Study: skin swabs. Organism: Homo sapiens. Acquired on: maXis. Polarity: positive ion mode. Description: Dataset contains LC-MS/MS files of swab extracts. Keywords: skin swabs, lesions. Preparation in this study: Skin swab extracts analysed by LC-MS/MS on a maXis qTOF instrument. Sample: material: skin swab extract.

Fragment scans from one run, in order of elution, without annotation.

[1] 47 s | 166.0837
#Ion m/z	Relative
120.080	362
121.087	167
143.059	271
149.059	164
149.095	200
166.086	1000

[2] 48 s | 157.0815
#Ion m/z	Relative
106.993	194
138.002	125
143.891	38
144.967	129
157.083	1000

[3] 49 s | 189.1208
#Ion m/z	Relative
86.106	309
131.962	206
132.102	786
143.118	1000
145.108	50
171.111	99
172.039	298

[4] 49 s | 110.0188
#Ion m/z	Relative
78.001	771
82.999	1000
99.014	697
110.015	656

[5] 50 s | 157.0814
#Ion m/z	Relative
114.966	111
157.084	1000

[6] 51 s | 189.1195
#Ion m/z	Relative
86.098	721
121.966	403
131.927	372
132.102	705
137.058	233
143.117	1000
146.936	744
147.060	767
168.063	729

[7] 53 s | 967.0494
#Ion m/z	Relative
228.119	242
229.928	104
378.832	106
455.895	52
461.991	76
489.765	80
490.267	72
501.117	86
518.103	53
552.520	148
565.967	84
581.840	70
617.953	72
677.963	59
686.756	64
688.713	48
726.996	80
745.756	57
789.967	56
790.012	87
790.959	72
791.016	65
791.950	52
819.869	48
878.942	76
921.549	47
922.018	1000
923.026	366
924.022	72

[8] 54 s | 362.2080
#Ion m/z	Relative
156.075	119
157.084	486
158.085	138
173.122	135
177.111	113
212.034	116
228.119	1000
228.152	163
229.130	246
304.998	68
319.111	47
360.118	106
360.188	60
360.248	74

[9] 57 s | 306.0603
#Ion m/z	Relative
107.067	285
182.018	82
184.977	295
201.038	367
203.993	386
207.141	758
212.035	275
213.032	353
214.050	92
230.043	488
260.055	1000
261.077	82
278.070	556
301.076	135
306.060	396

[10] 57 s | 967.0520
#Ion m/z	Relative
206.137	56
228.116	228
231.120	107
247.929	85
249.935	52
280.831	57
313.103	71
319.926	91
358.029	86
404.891	60
419.951	90
487.991	83
489.170	57
518.903	81
558.963	51
559.086	72
565.974	54
589.982	63
590.962	74
646.047	80
674.028	77
675.121	92
682.836	66
688.031	79
691.008	73
699.943	55
744.046	96
763.096	95
769.999	63
790.017	74
819.010	72
919.664	60
922.008	1000
922.209	89
923.029	332
924.010	77

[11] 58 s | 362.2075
#Ion m/z	Relative
156.075	72
157.083	137
185.082	75
228.119	1000
229.121	138
263.128	80
301.223	73
323.210	46
358.021	65
360.025	48

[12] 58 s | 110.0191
#Ion m/z	Relative
89.508	413
98.512	1000
99.011	273

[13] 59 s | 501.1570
#Ion m/z	Relative
165.189	66
188.125	307
193.043	47
205.067	219
206.135	354
230.054	416
260.057	1000
278.023	186
294.035	179
296.031	916
296.110	263
298.027	726
319.043	164
385.834	66
406.067	193
448.168	172
463.196	208
465.191	679
466.204	234
467.193	369

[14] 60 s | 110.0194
#Ion m/z	Relative
86.978	465
97.935	366
99.014	1000
110.019	971

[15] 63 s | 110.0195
#Ion m/z	Relative
77.991	785
88.038	342
99.011	1000

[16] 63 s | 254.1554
#Ion m/z	Relative
120.086	471
166.082	1000
195.073	640
209.099	438
217.919	216
226.766	72
235.173	438
237.150	307

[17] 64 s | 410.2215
#Ion m/z	Relative
188.067	78
188.128	52
205.100	197
206.138	1000
206.180	54
250.994	85
364.092	126

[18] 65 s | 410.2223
#Ion m/z	Relative
179.048	42
189.072	177
190.088	151
205.083	127
205.095	163
206.140	1000
265.150	134
278.069	165
280.059	160
286.203	92
294.202	189
295.994	172
307.079	141

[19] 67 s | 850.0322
#Ion m/z	Relative
279.975	269
342.051	178
383.768	67
421.019	226
424.381	51
445.878	263
451.951	357
458.914	151
532.914	327
533.049	330
545.772	175
546.574	263
548.922	195
581.900	189
630.732	88
652.050	165
655.945	148
685.940	377
697.845	229
743.996	215
752.626	195
807.517	94
808.005	1000
808.071	195
810.651	128
844.644	61

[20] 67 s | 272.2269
#Ion m/z	Relative
117.077	156
129.100	162
166.013	146
177.057	154
209.166	138
211.152	133
219.209	194
227.107	257
227.177	1000
228.177	154
244.031	178
256.048	210
258.138	117

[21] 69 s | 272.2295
#Ion m/z	Relative
198.023	146
227.175	1000
228.175	95
230.996	102
233.003	93
270.237	71

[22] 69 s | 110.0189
#Ion m/z	Relative
89.509	288
90.008	249
91.259	51
98.512	1000
110.018	483

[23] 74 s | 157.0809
#Ion m/z	Relative
106.989	276
110.071	172
139.962	304
157.085	1000

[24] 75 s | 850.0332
#Ion m/z	Relative
205.093	97
228.123	188
250.922	101
300.912	94
469.958	82
479.996	141
494.710	122
510.738	96
563.964	90
569.724	80
623.028	92
675.992	59
706.785	89
717.293	111
775.012	71
801.704	66
808.000	1000
808.095	118
809.000	193
850.034	224

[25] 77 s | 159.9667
#Ion m/z	Relative
97.970	735
113.966	226
140.970	52
141.961	1000
142.034	52
142.966	134
159.968	382

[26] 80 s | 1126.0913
#Ion m/z	Relative
159.094	117
188.071	257
189.073	209
190.087	87
205.096	1000
206.099	136
207.097	117
208.092	66
474.853	111
558.220	87
566.843	73
715.511	84
730.165	115
921.977	192
922.026	162
922.246	81
923.010	50
923.763	50
928.071	83
947.281	100
1054.993	64
1109.977	66

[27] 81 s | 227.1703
#Ion m/z	Relative
144.918	331
183.109	646
209.161	1000

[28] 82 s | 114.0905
#Ion m/z	Relative
113.029	145
113.062	143
113.965	260
114.090	1000

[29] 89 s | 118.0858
#Ion m/z	Relative
91.549	50
118.089	1000

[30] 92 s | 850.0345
#Ion m/z	Relative
191.066	48
228.121	154
228.144	230
229.121	203
254.027	46
261.146	218
299.917	157
350.778	89
375.103	89
543.956	63
556.874	46
563.948	106
564.146	46
592.806	46
642.893	116
659.967	162
716.269	233
760.717	165
778.175	109
807.209	134
807.993	1000
808.084	106
809.010	279

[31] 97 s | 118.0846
#Ion m/z	Relative
113.964	100
118.086	1000

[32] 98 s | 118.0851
#Ion m/z	Relative
118.087	1000
118.122	176
118.168	114

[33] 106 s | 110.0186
#Ion m/z	Relative
87.007	665
90.008	650
99.016	705
110.021	1000

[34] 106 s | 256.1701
#Ion m/z	Relative
103.074	228
108.952	54
113.966	189
187.152	210
224.914	114
239.152	1000
239.182	150
239.826	195

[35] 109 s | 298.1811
#Ion m/z	Relative
189.128	244
191.080	227
200.987	146
214.153	185
253.129	1000
257.148	237
257.227	140
257.254	406
279.112	198
281.192	244
283.182	195
296.058	257
298.184	559

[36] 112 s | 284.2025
#Ion m/z	Relative
89.060	201
133.085	151
134.091	62
159.109	41
187.108	42
195.128	51
239.149	1000
240.153	221

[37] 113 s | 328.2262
#Ion m/z	Relative
283.151	235
283.180	1000
284.176	267
285.279	152
286.916	95
287.976	156
295.186	159

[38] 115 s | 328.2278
#Ion m/z	Relative
98.984	152
106.049	105
192.080	134
201.134	101
221.120	68
225.124	118
281.173	59
283.033	119
283.176	1000
284.178	226
285.027	73
285.185	288
286.290	82
294.177	58
326.204	88
328.231	760

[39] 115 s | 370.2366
#Ion m/z	Relative
114.098	311
129.101	553
130.048	329
132.105	559
173.985	466
176.130	894
187.142	584
220.160	460
221.159	348
224.175	118
227.016	466
243.830	416
247.121	460
264.179	1000
301.147	112
333.900	174
338.387	217
351.237	106
367.806	161
368.223	248

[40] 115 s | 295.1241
#Ion m/z	Relative
103.036	193
120.081	1000
130.053	278
136.074	178
144.067	438
166.085	214
167.088	211
186.103	152
194.113	56
217.987	108
232.095	143
258.105	170
260.053	225
261.257	187
274.043	225
277.065	199
277.120	181
279.109	187
295.121	339
